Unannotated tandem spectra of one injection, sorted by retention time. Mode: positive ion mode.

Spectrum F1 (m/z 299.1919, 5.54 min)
{93.071, 12.6} | {110.070, 17.2} | {112.032, 13.2} | {136.081, 15.6} | {246.039, 11.9} | {271.180, 19.2} | {275.267, 12.9} | {280.186, 13.2} | {286.123, 12.6} | {299.191, 100.0}

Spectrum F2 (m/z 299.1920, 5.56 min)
{121.067, 13.8} | {124.073, 14.2} | {136.079, 20.2} | {156.081, 23.9} | {170.931, 14.2} | {187.159, 16.4} | {191.106, 13.1} | {248.996, 14.9} | {274.070, 14.2} | {299.193, 100.0}

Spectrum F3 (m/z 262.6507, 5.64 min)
{143.093, 24.6} | {169.068, 38.8} | {194.099, 52.2} | {209.223, 41.8} | {224.126, 100.0} | {233.133, 71.6} | {240.130, 27.6} | {242.139, 97.0} | {253.877, 25.4} | {261.133, 59.7}

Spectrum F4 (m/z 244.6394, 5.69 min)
{107.087, 15.2} | {153.059, 7.8} | {176.081, 9.3} | {183.043, 7.6} | {206.122, 8.7} | {223.177, 7.6} | {224.133, 8.0} | {233.105, 8.2} | {233.134, 100.0} | {242.138, 66.2}

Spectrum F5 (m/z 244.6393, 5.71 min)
{119.084, 14.9} | {183.085, 16.2} | {197.089, 13.7} | {203.103, 13.3} | {220.129, 15.4} | {224.129, 85.9} | {233.134, 36.1} | {234.133, 26.6} | {241.136, 14.1} | {242.139, 100.0}

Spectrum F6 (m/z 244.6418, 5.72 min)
{112.028, 15.7} | {119.091, 13.8} | {149.016, 13.8} | {193.088, 14.6} | {194.007, 14.2} | {216.131, 14.9} | {224.101, 16.9} | {224.127, 48.7} | {233.134, 100.0} | {242.135, 47.9}

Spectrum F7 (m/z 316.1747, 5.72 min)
{126.095, 13.5} | {189.086, 11.3} | {233.133, 12.1} | {237.228, 11.3} | {242.140, 25.5} | {251.090, 10.3} | {261.880, 10.3} | {270.152, 100.0} | {279.158, 37.9} | {291.344, 10.6}

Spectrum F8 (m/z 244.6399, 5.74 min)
{80.898, 12.6} | {158.992, 12.1} | {191.103, 11.7} | {192.092, 13.1} | {195.053, 15.1} | {200.176, 20.4} | {224.127, 35.4} | {233.135, 79.6} | {235.117, 11.7} | {242.137, 100.0}

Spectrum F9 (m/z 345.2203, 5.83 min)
{146.061, 24.8} | {162.056, 21.8} | {183.072, 10.5} | {184.076, 29.2} | {219.077, 20.9} | {277.259, 11.6} | {284.199, 30.3} | {285.193, 21.8} | {286.202, 11.8} | {345.220, 100.0}

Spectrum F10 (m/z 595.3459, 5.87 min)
{180.104, 100.0} | {303.170, 47.7} | {304.179, 7.9} | {305.191, 8.6} | {343.170, 15.9} | {344.166, 11.3} | {468.251, 8.6} | {470.266, 16.2} | {593.333, 10.1} | {595.347, 39.7}

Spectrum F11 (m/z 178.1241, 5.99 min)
{91.056, 7.1} | {119.046, 5.7} | {131.004, 6.3} | {137.964, 6.3} | {148.088, 7.1} | {149.013, 13.4} | {150.013, 7.4} | {159.013, 6.3} | {167.014, 3.7} | {178.126, 100.0}

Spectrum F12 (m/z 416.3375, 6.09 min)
{76.024, 34.0} | {85.030, 57.7} | {127.049, 38.1} | {189.173, 37.1} | {357.275, 33.0} | {375.282, 43.3} | {396.246, 59.8} | {397.314, 100.0} | {414.286, 37.1} | {414.330, 80.4}

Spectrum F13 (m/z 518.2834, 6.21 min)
{173.140, 11.8} | {395.231, 12.7} | {413.237, 67.4} | {431.239, 39.6} | {432.243, 12.1} | {449.259, 36.9} | {450.262, 36.5} | {467.260, 25.1} | {495.267, 100.0} | {496.260, 28.7}

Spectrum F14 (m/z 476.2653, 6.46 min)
{119.086, 100.0} | {135.081, 42.4} | {206.099, 14.0} | {281.142, 30.2} | {313.208, 14.6} | {415.207, 46.7} | {416.212, 22.4} | {473.317, 20.6} | {473.782, 12.5} | {476.263, 55.5}

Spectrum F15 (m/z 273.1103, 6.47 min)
{119.091, 20.4} | {131.001, 27.8} | {135.082, 21.8} | {139.035, 25.5} | {148.038, 15.7} | {203.022, 31.0} | {206.043, 19.4} | {206.075, 100.0} | {213.046, 18.1} | {243.155, 24.1}

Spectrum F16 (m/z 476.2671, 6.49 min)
{119.087, 77.3} | {175.116, 13.5} | {226.022, 11.8} | {281.138, 16.1} | {322.287, 11.2} | {415.213, 100.0} | {416.216, 26.6} | {443.836, 13.8} | {473.323, 11.5} | {476.268, 42.8}

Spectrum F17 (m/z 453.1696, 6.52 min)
{132.093, 14.6} | {320.196, 16.2} | {337.203, 21.3} | {339.224, 22.9} | {342.963, 14.6} | {415.164, 17.5} | {436.304, 14.6} | {451.252, 14.2} | {451.299, 20.8} | {453.174, 100.0}

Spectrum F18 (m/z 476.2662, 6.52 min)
{119.085, 93.6} | {129.056, 18.7} | {135.085, 33.6} | {288.206, 17.9} | {363.293, 16.2} | {415.210, 100.0} | {460.215, 14.0} | {462.334, 14.9} | {473.232, 14.9} | {476.270, 17.4}

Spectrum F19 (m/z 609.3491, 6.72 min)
{85.024, 16.2} | {103.037, 15.3} | {285.241, 34.1} | {286.249, 19.5} | {357.283, 36.7} | {413.242, 24.4} | {431.259, 18.5} | {523.287, 17.5} | {607.343, 16.9} | {609.345, 100.0}

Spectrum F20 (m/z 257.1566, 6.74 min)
{81.067, 10.0} | {197.104, 11.1} | {216.135, 18.1} | {217.077, 12.8} | {225.133, 70.7} | {234.141, 100.0} | {237.144, 30.7} | {243.144, 11.3} | {246.150, 55.2} | {255.155, 10.6}

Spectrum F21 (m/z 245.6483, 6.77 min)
{109.103, 13.6} | {155.171, 14.2} | {157.065, 11.9} | {191.099, 15.9} | {213.085, 12.9} | {224.137, 11.9} | {225.135, 49.5} | {226.138, 14.2} | {234.141, 100.0} | {237.149, 16.3}

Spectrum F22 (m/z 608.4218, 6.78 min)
{357.281, 70.3} | {358.285, 19.7} | {413.239, 23.0} | {431.248, 29.7} | {432.254, 6.6} | {449.258, 39.7} | {450.262, 13.4} | {467.270, 17.8} | {599.418, 7.4} | {608.421, 100.0}

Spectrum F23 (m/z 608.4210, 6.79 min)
{357.281, 79.9} | {358.285, 22.3} | {413.237, 29.3} | {431.248, 31.2} | {432.254, 11.6} | {447.246, 11.3} | {449.260, 36.5} | {467.269, 18.7} | {599.917, 10.1} | {608.421, 100.0}

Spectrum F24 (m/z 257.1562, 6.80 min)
{190.096, 13.8} | {216.132, 21.5} | {224.127, 17.7} | {225.134, 100.0} | {233.130, 22.4} | {234.142, 84.8} | {237.144, 50.5} | {243.145, 29.3} | {246.148, 32.0} | {255.158, 15.4}

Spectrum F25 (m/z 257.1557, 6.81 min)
{95.087, 16.0} | {170.076, 12.6} | {171.088, 12.6} | {216.129, 22.5} | {225.136, 80.2} | {233.131, 16.0} | {234.140, 100.0} | {243.144, 19.8} | {246.151, 57.3} | {255.153, 13.9}

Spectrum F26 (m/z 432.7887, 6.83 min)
{357.282, 100.0} | {395.231, 13.6} | {403.272, 27.3} | {403.773, 30.5} | {412.278, 99.4} | {412.777, 29.6} | {413.236, 40.0} | {421.280, 64.9} | {421.780, 31.6} | {431.246, 55.9}

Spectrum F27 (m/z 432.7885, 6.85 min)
{357.282, 79.3} | {358.282, 25.6} | {403.271, 27.4} | {412.276, 100.0} | {412.777, 18.1} | {413.239, 56.9} | {414.239, 21.5} | {421.280, 82.7} | {421.782, 28.2} | {431.246, 63.6}

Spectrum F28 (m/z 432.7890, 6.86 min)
{357.280, 100.0} | {358.286, 16.1} | {403.272, 34.2} | {412.276, 83.3} | {412.776, 28.6} | {413.238, 61.8} | {413.275, 18.2} | {421.280, 62.8} | {421.785, 35.3} | {431.246, 55.7}

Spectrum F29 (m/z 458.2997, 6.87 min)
{357.280, 88.2} | {403.267, 19.5} | {412.766, 19.8} | {413.247, 33.2} | {415.284, 100.0} | {416.283, 61.4} | {421.280, 35.9} | {431.233, 42.3} | {447.232, 21.5} | {449.257, 62.7}

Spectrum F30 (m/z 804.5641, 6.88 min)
{329.243, 6.2} | {357.279, 20.4} | {358.286, 6.1} | {413.269, 24.9} | {415.284, 100.0} | {416.287, 21.4} | {433.295, 14.2} | {434.298, 4.6} | {608.421, 15.2} | {608.925, 15.4}

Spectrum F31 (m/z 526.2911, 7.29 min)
{198.149, 16.4} | {239.159, 19.5} | {385.279, 33.2} | {473.199, 19.0} | {481.226, 16.8} | {508.287, 22.1} | {523.302, 16.4} | {524.279, 27.9} | {524.451, 19.5} | {526.287, 100.0}

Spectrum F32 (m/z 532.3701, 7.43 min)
{201.070, 13.1} | {218.100, 7.3} | {243.088, 7.7} | {258.110, 6.7} | {301.172, 10.7} | {346.208, 6.7} | {493.325, 6.9} | {497.265, 7.3} | {529.347, 10.7} | {532.369, 100.0}

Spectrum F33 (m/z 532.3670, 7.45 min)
{119.008, 7.3} | {148.119, 6.6} | {201.068, 16.4} | {202.025, 6.4} | {245.163, 7.9} | {335.754, 8.5} | {414.124, 6.4} | {443.170, 7.0} | {529.308, 7.3} | {532.367, 100.0}

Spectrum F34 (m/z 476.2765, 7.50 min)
{107.085, 8.5} | {195.006, 14.5} | {209.203, 8.7} | {212.016, 8.5} | {313.272, 23.4} | {415.232, 25.6} | {433.236, 75.9} | {434.239, 14.0} | {473.783, 11.1} | {476.271, 100.0}

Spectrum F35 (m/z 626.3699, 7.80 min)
{122.059, 21.1} | {259.064, 12.9} | {286.070, 27.2} | {347.185, 15.3} | {534.325, 33.7} | {535.319, 16.0} | {556.274, 12.9} | {623.294, 19.7} | {623.395, 13.9} | {626.367, 100.0}

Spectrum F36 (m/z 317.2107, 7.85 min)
{140.998, 12.8} | {162.135, 13.2} | {197.152, 10.3} | {219.030, 9.8} | {219.126, 9.8} | {274.969, 12.4} | {304.167, 15.0} | {308.703, 15.0} | {308.861, 11.5} | {317.208, 100.0}

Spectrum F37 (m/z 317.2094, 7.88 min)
{83.088, 12.8} | {84.958, 12.8} | {123.125, 8.9} | {146.066, 10.5} | {172.091, 11.7} | {279.158, 11.7} | {298.690, 13.6} | {304.081, 10.1} | {304.183, 8.9} | {317.206, 100.0}

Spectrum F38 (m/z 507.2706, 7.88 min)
{176.994, 27.0} | {184.077, 19.0} | {195.007, 28.8} | {217.101, 11.4} | {255.233, 15.6} | {313.276, 48.2} | {369.332, 11.4} | {504.338, 16.3} | {505.343, 23.6} | {507.270, 100.0}

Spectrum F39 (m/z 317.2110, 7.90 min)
{86.096, 14.2} | {171.080, 10.7} | {211.175, 11.1} | {213.089, 13.0} | {243.101, 15.4} | {269.111, 9.1} | {281.242, 15.8} | {281.765, 14.2} | {315.147, 9.5} | {317.212, 100.0}

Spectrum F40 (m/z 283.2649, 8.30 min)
{124.124, 47.2} | {163.150, 52.8} | {165.165, 52.8} | {167.070, 67.9} | {182.081, 45.3} | {186.155, 52.8} | {247.001, 45.3} | {249.040, 60.4} | {259.726, 64.2} | {265.251, 100.0}

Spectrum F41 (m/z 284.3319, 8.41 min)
{108.996, 11.3} | {115.080, 11.7} | {153.130, 24.9} | {163.146, 11.3} | {172.959, 21.1} | {181.167, 10.9} | {247.255, 15.1} | {264.148, 11.7} | {265.253, 43.0} | {284.333, 100.0}

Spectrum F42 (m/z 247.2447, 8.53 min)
{79.053, 12.4} | {93.068, 10.3} | {119.085, 10.3} | {149.093, 13.2} | {149.134, 23.1} | {190.080, 10.7} | {191.179, 17.1} | {193.125, 11.1} | {245.129, 16.2} | {247.248, 100.0}

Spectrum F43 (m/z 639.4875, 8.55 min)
{321.213, 28.9} | {322.212, 6.0} | {339.222, 74.4} | {340.228, 12.7} | {345.238, 5.5} | {357.233, 61.6} | {358.234, 12.1} | {375.242, 32.5} | {376.250, 7.0} | {639.488, 100.0}

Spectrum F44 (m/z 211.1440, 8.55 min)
{84.963, 67.4} | {85.100, 100.0} | {172.977, 40.5} | {179.088, 42.7} | {188.128, 96.6} | {189.011, 51.7} | {189.118, 42.7} | {195.068, 60.7} | {197.133, 61.8} | {206.130, 50.6}

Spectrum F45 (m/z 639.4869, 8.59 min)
{321.214, 15.0} | {322.217, 6.4} | {339.223, 66.3} | {340.224, 10.2} | {357.231, 63.5} | {358.234, 11.4} | {375.243, 31.1} | {376.250, 5.3} | {637.468, 5.3} | {639.486, 100.0}

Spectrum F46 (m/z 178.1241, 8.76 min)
{119.051, 23.1} | {149.017, 9.9} | {167.023, 10.7} | {171.949, 9.4} | {178.128, 100.0}

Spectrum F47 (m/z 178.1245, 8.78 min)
{91.058, 11.5} | {119.050, 44.7} | {120.055, 10.7} | {131.006, 9.0} | {135.035, 8.2} | {149.010, 6.1} | {150.088, 6.6} | {167.026, 29.9} | {178.127, 100.0}

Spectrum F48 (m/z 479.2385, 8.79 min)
{141.020, 11.4} | {165.090, 9.1} | {263.128, 36.1} | {310.133, 18.2} | {355.221, 12.3} | {385.239, 7.7} | {432.239, 18.7} | {477.281, 7.4} | {477.320, 15.4} | {479.236, 100.0}

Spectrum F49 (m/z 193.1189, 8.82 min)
{81.069, 36.2} | {100.970, 30.4} | {121.102, 29.0} | {124.098, 37.7} | {135.045, 100.0} | {149.032, 58.0} | {151.987, 34.8} | {152.977, 27.5} | {173.089, 36.2} | {193.116, 88.4}

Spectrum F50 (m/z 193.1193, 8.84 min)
{81.074, 35.2} | {112.086, 25.0} | {119.001, 30.7} | {121.103, 31.8} | {131.004, 34.1} | {135.046, 100.0} | {165.993, 27.3} | {167.020, 34.1} | {168.947, 30.7} | {193.119, 81.8}

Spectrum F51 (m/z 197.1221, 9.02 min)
{79.054, 11.6} | {95.085, 63.6} | {98.979, 12.8} | {107.090, 12.0} | {130.999, 26.9} | {149.013, 100.0} | {167.021, 36.4} | {173.982, 28.5} | {179.144, 14.5} | {197.125, 17.8}

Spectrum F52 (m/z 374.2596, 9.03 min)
{112.030, 8.3} | {133.104, 7.0} | {149.012, 5.8} | {149.131, 5.7} | {167.025, 9.1} | {172.099, 5.3} | {223.048, 5.9} | {337.210, 25.8} | {355.227, 5.5} | {374.260, 100.0}

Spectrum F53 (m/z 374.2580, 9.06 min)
{85.027, 10.7} | {137.134, 11.0} | {243.227, 14.1} | {256.240, 12.9} | {263.240, 20.7} | {264.244, 13.5} | {313.208, 12.5} | {337.211, 16.6} | {337.284, 11.3} | {374.262, 100.0}

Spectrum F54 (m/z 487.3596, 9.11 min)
{136.049, 5.2} | {427.318, 4.9} | {436.300, 3.9} | {444.250, 4.2} | {471.346, 5.7} | {484.326, 4.0} | {485.228, 6.9} | {485.288, 13.7} | {485.332, 22.8} | {487.362, 100.0}

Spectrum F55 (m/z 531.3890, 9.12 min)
{195.007, 17.8} | {206.124, 10.0} | {337.208, 16.6} | {374.260, 15.1} | {429.212, 10.6} | {488.220, 8.3} | {529.226, 12.7} | {529.344, 12.0} | {529.385, 15.1} | {531.389, 100.0}

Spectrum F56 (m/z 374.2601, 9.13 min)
{81.069, 8.8} | {131.004, 16.1} | {149.012, 9.1} | {206.129, 7.5} | {263.240, 14.6} | {264.243, 6.5} | {319.198, 8.6} | {337.207, 30.3} | {338.213, 5.2} | {374.260, 100.0}

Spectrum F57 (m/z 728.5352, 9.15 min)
{337.207, 9.4} | {374.260, 44.3} | {374.762, 19.3} | {375.263, 6.5} | {377.268, 100.0} | {378.272, 19.4} | {551.399, 27.7} | {551.900, 22.1} | {552.402, 7.3}

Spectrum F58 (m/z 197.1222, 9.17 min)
{81.067, 22.5} | {95.085, 35.5} | {109.101, 7.4} | {112.993, 14.1} | {123.120, 9.4} | {131.002, 49.0} | {133.110, 10.2} | {149.014, 100.0} | {167.023, 48.2} | {197.123, 25.8}

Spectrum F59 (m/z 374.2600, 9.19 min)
{81.071, 3.1} | {131.003, 4.2} | {149.014, 7.5} | {197.119, 4.1} | {263.240, 11.8} | {319.196, 7.8} | {337.208, 29.2} | {337.277, 3.5} | {355.219, 6.4} | {374.261, 100.0}

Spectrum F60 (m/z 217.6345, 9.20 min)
{81.070, 6.1} | {83.085, 4.6} | {131.003, 26.6} | {147.120, 7.9} | {149.013, 41.3} | {167.022, 28.3} | {197.122, 100.0} | {198.132, 5.5} | {206.128, 97.5} | {215.130, 7.0}

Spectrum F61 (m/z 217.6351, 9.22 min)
{95.085, 10.8} | {107.085, 6.7} | {131.002, 13.8} | {135.119, 4.3} | {149.014, 37.5} | {167.023, 23.4} | {197.122, 83.8} | {197.224, 5.1} | {206.127, 100.0} | {215.131, 4.4}

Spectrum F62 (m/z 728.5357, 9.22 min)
{337.205, 4.6} | {374.261, 20.5} | {374.764, 11.3} | {377.268, 100.0} | {378.273, 15.0} | {551.399, 14.7} | {551.902, 12.3} | {552.399, 4.0}

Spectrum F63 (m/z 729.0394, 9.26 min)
{374.261, 17.6} | {374.761, 8.5} | {377.267, 100.0} | {378.272, 17.3} | {551.395, 10.1} | {551.896, 7.5} | {552.404, 7.1}

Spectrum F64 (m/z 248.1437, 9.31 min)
{107.028, 22.5} | {124.088, 37.5} | {126.031, 31.5} | {131.002, 20.0} | {148.979, 13.0} | {149.009, 13.5} | {166.987, 15.0} | {206.112, 16.5} | {215.925, 14.5} | {248.145, 100.0}

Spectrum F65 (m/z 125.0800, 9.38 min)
{80.045, 43.3} | {84.043, 53.4} | {84.959, 100.0} | {102.934, 70.0} | {115.962, 73.4} | {116.973, 76.7}

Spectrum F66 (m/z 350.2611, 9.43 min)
{112.028, 26.1} | {131.003, 22.5} | {149.015, 8.0} | {231.145, 28.4} | {263.326, 9.5} | {313.209, 9.0} | {313.270, 12.4} | {327.757, 12.2} | {331.216, 31.2} | {350.260, 100.0}

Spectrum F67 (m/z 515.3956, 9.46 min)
{112.030, 17.6} | {142.026, 14.6} | {231.144, 9.8} | {331.210, 8.3} | {332.218, 7.5} | {350.259, 100.0} | {350.763, 57.3} | {351.259, 15.3} | {513.348, 7.4} | {515.401, 22.4}

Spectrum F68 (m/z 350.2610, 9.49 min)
{112.029, 61.5} | {149.017, 25.4} | {167.025, 22.1} | {223.054, 31.8} | {231.146, 40.5} | {313.202, 12.4} | {331.227, 19.7} | {348.262, 20.4} | {348.351, 12.0} | {350.261, 100.0}

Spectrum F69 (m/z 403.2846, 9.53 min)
{111.117, 11.2} | {114.128, 9.8} | {120.081, 10.1} | {131.014, 10.7} | {227.095, 10.1} | {305.161, 13.5} | {311.283, 12.7} | {401.187, 9.8} | {401.297, 11.5} | {403.283, 100.0}

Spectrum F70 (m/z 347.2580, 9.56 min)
{112.029, 41.9} | {155.186, 50.0} | {223.050, 41.9} | {231.146, 64.8} | {239.238, 98.7} | {240.150, 44.6} | {241.061, 40.5} | {313.205, 100.0} | {328.772, 44.6} | {331.225, 75.7}

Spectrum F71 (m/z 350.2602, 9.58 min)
{112.026, 14.7} | {121.031, 6.2} | {130.999, 11.5} | {223.050, 20.7} | {313.204, 21.4} | {313.270, 10.0} | {314.214, 11.8} | {331.213, 35.8} | {348.263, 6.0} | {350.261, 100.0}

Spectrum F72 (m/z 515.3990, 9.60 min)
{131.003, 7.6} | {231.147, 27.2} | {313.204, 9.7} | {331.215, 19.8} | {350.260, 100.0} | {350.762, 41.5} | {351.264, 10.1} | {387.244, 11.4} | {513.356, 9.4} | {515.401, 23.0}

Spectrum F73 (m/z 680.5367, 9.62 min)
{350.262, 11.4} | {350.763, 5.2} | {353.268, 100.0} | {354.272, 15.4} | {515.399, 10.7} | {515.900, 7.0}

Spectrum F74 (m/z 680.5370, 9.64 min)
{350.261, 15.4} | {350.761, 6.6} | {353.268, 100.0} | {354.273, 16.0} | {515.398, 14.6} | {515.902, 8.0}

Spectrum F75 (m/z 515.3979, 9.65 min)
{131.002, 10.2} | {223.053, 8.8} | {231.144, 24.1} | {313.208, 10.6} | {331.217, 14.9} | {350.262, 100.0} | {350.765, 24.5} | {405.253, 7.4} | {513.357, 20.9} | {515.403, 21.3}

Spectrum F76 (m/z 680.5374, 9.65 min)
{350.263, 12.6} | {350.765, 5.0} | {353.269, 100.0} | {354.274, 16.8} | {515.398, 9.8} | {515.901, 6.5}

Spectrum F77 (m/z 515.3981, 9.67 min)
{142.029, 14.5} | {331.220, 9.4} | {350.261, 100.0} | {350.763, 39.4} | {351.262, 14.1} | {387.239, 11.8} | {405.262, 9.4} | {513.307, 11.8} | {513.358, 31.4} | {515.399, 19.1}

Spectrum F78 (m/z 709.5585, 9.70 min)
{353.268, 100.0} | {354.271, 20.0} | {363.267, 10.5} | {379.283, 77.7} | {380.288, 20.3} | {381.290, 4.4} | {528.406, 8.6} | {528.908, 4.4} | {541.416, 8.0} | {541.920, 4.1}

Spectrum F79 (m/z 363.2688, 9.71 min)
{112.026, 8.2} | {149.012, 10.9} | {167.023, 5.5} | {223.056, 8.3} | {231.146, 7.3} | {313.204, 5.2} | {331.219, 6.5} | {339.220, 13.6} | {349.231, 7.1} | {363.268, 100.0}

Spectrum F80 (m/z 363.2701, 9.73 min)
{151.098, 14.1} | {168.983, 3.7} | {204.089, 3.8} | {227.215, 4.1} | {249.049, 3.8} | {295.198, 5.7} | {331.217, 4.1} | {339.218, 5.4} | {340.245, 5.0} | {363.266, 100.0}

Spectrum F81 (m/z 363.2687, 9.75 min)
{112.029, 13.7} | {155.009, 8.5} | {167.026, 11.4} | {185.012, 9.0} | {223.055, 13.7} | {229.033, 9.0} | {240.150, 8.5} | {263.061, 14.2} | {331.218, 11.9} | {363.269, 100.0}

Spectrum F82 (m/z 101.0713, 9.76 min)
{97.031, 11.8} | {101.071, 100.0}

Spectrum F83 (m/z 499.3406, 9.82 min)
{140.069, 17.2} | {155.015, 1.8} | {379.318, 1.9} | {424.226, 2.0} | {441.210, 2.4} | {481.337, 2.7} | {496.383, 2.2} | {497.281, 14.6} | {497.365, 2.2} | {499.340, 100.0}

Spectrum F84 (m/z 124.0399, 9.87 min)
{115.966, 4.0} | {124.039, 100.0}

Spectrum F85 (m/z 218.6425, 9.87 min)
{93.071, 14.7} | {97.099, 11.8} | {131.001, 13.9} | {149.015, 46.2} | {167.022, 16.8} | {185.029, 11.0} | {207.134, 100.0} | {208.137, 12.1} | {216.137, 15.7} | {217.107, 20.5}

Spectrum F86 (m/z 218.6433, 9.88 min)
{93.069, 21.6} | {131.001, 26.1} | {149.015, 51.5} | {167.027, 22.4} | {198.129, 17.7} | {202.123, 11.3} | {206.124, 7.5} | {207.133, 100.0} | {216.139, 26.6} | {217.108, 25.9}

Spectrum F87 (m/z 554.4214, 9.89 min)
{207.136, 5.6} | {244.152, 15.1} | {321.214, 7.3} | {339.224, 25.1} | {339.292, 4.8} | {357.230, 10.8} | {376.276, 100.0} | {376.777, 38.3} | {377.276, 8.3} | {554.424, 21.7}

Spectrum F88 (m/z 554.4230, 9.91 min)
{149.017, 8.6} | {244.155, 23.4} | {321.213, 8.2} | {339.221, 41.7} | {340.231, 6.7} | {357.240, 12.0} | {376.275, 100.0} | {376.777, 60.3} | {377.276, 9.0} | {377.780, 7.7}

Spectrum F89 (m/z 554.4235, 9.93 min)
{321.213, 7.5} | {339.222, 23.5} | {340.224, 7.4} | {357.232, 10.3} | {358.238, 5.8} | {376.276, 100.0} | {376.779, 36.0} | {377.281, 11.6} | {378.773, 5.8} | {554.424, 12.9}

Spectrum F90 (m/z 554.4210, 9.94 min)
{244.154, 11.6} | {321.216, 6.2} | {339.222, 32.1} | {357.231, 14.4} | {358.238, 7.3} | {376.277, 100.0} | {376.742, 6.0} | {376.778, 49.2} | {377.274, 9.6} | {554.422, 28.1}

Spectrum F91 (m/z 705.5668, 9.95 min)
{346.248, 5.7} | {349.273, 100.0} | {350.307, 46.7} | {351.248, 7.1} | {351.300, 9.7} | {376.279, 5.6} | {376.778, 4.8} | {379.282, 45.5} | {380.289, 7.3} | {703.475, 4.8}

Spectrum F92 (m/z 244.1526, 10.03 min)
{93.022, 12.4} | {130.997, 11.6} | {150.020, 13.7} | {198.072, 11.6} | {198.118, 17.2} | {201.102, 14.2} | {203.049, 12.0} | {206.128, 21.0} | {223.140, 12.9} | {244.153, 100.0}

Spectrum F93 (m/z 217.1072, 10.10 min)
{80.946, 11.5} | {130.994, 10.0} | {133.935, 27.0} | {135.927, 5.5} | {163.150, 11.5} | {167.024, 9.5} | {194.981, 13.0} | {195.019, 12.5} | {207.136, 13.0} | {217.104, 100.0}

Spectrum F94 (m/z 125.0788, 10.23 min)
{81.034, 27.0} | {84.958, 41.6} | {85.087, 23.6} | {102.970, 47.2} | {107.059, 32.6} | {125.078, 100.0}

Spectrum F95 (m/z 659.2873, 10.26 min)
{147.118, 2.3} | {274.094, 2.1} | {339.287, 17.3} | {340.294, 3.1} | {350.211, 2.0} | {353.218, 2.2} | {656.469, 3.7} | {657.393, 2.4} | {657.468, 6.7} | {659.289, 100.0}

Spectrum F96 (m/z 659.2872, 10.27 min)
{301.209, 3.9} | {339.288, 13.0} | {340.291, 4.3} | {387.332, 1.9} | {639.306, 1.7} | {655.467, 2.2} | {656.454, 3.3} | {657.406, 2.4} | {657.470, 4.8} | {659.286, 100.0}

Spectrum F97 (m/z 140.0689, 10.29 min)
{80.947, 10.3} | {140.069, 100.0}

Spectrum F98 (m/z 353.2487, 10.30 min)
{267.136, 6.1} | {285.158, 5.9} | {295.288, 6.1} | {312.993, 6.6} | {328.156, 5.9} | {342.671, 7.2} | {351.098, 7.5} | {351.187, 6.6} | {351.290, 100.0} | {353.247, 67.2}

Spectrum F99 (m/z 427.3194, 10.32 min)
{111.116, 9.4} | {165.090, 18.3} | {203.127, 10.6} | {280.131, 17.4} | {331.209, 16.3} | {339.211, 9.4} | {407.372, 10.9} | {425.286, 23.1} | {425.343, 14.3} | {427.317, 100.0}

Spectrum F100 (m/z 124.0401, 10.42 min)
{80.052, 2.7} | {124.040, 100.0}

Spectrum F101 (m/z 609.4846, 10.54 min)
{327.229, 100.0} | {328.233, 13.3} | {607.430, 4.1}

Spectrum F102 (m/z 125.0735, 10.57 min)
{78.032, 46.5} | {80.054, 100.0} | {83.057, 60.5} | {96.042, 25.6} | {115.964, 46.5}

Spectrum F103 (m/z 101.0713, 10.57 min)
{85.026, 13.8} | {88.024, 15.8} | {89.000, 12.3} | {98.002, 5.1} | {101.070, 100.0}

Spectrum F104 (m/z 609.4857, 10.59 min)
{327.230, 100.0} | {328.234, 16.3} | {329.244, 4.1} | {607.399, 4.3} | {607.460, 5.8}

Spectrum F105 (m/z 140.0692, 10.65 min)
{99.092, 14.2} | {140.070, 100.0}

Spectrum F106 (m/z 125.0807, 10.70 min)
{107.057, 6.1} | {116.973, 18.8} | {125.080, 100.0}

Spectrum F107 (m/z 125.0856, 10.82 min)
{80.051, 72.4} | {83.062, 82.7} | {84.961, 82.7} | {107.063, 96.6} | {115.965, 86.2} | {117.960, 100.0} | {122.023, 82.7}

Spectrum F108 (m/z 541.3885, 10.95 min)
{109.100, 9.7} | {219.185, 8.5} | {263.245, 7.6} | {282.318, 9.2} | {317.208, 9.7} | {317.240, 8.5} | {498.343, 7.6} | {521.312, 8.8} | {539.357, 20.7} | {541.389, 100.0}

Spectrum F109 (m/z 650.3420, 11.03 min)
{138.056, 33.3} | {144.066, 61.4} | {170.056, 23.3} | {186.082, 44.8} | {200.986, 20.5} | {247.248, 23.3} | {264.267, 35.2} | {366.142, 100.0} | {647.423, 24.8} | {650.345, 72.9}

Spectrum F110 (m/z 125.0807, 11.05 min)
{80.049, 92.8} | {96.046, 100.0} | {115.960, 67.9} | {116.975, 92.8}

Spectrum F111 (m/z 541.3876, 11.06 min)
{215.154, 5.3} | {234.856, 6.3} | {235.131, 6.2} | {262.153, 6.8} | {290.187, 5.9} | {320.234, 5.8} | {359.424, 4.9} | {390.654, 5.4} | {539.369, 24.7} | {541.388, 100.0}

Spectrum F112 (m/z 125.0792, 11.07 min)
{80.050, 100.0} | {83.061, 89.6} | {84.048, 100.0} | {84.960, 86.2} | {96.047, 69.0} | {115.961, 82.8}

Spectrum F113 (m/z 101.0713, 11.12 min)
{100.041, 7.7} | {100.075, 60.7} | {100.509, 10.5} | {101.071, 100.0}

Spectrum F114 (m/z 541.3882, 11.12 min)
{81.068, 5.5} | {120.079, 5.8} | {171.081, 6.8} | {186.123, 6.1} | {239.161, 5.8} | {262.160, 8.7} | {484.261, 5.8} | {523.467, 5.8} | {539.393, 15.9} | {541.392, 100.0}

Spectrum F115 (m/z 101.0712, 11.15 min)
{98.007, 28.4} | {101.072, 100.0}

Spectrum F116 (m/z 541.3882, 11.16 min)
{139.079, 8.1} | {166.109, 6.3} | {191.106, 14.7} | {315.197, 8.2} | {326.761, 7.0} | {504.309, 6.2} | {538.417, 8.6} | {539.331, 19.3} | {539.369, 17.0} | {541.386, 100.0}

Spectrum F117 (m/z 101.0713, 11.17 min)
{100.010, 11.1} | {100.051, 13.1} | {100.076, 52.9} | {101.069, 100.0}

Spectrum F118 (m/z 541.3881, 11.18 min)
{122.112, 3.7} | {138.065, 4.2} | {152.113, 3.6} | {180.079, 6.3} | {193.122, 5.1} | {234.123, 5.6} | {282.284, 4.6} | {524.387, 3.8} | {539.361, 7.8} | {541.386, 100.0}

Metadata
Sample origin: Mus musculus
Mass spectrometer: maXis
Preparation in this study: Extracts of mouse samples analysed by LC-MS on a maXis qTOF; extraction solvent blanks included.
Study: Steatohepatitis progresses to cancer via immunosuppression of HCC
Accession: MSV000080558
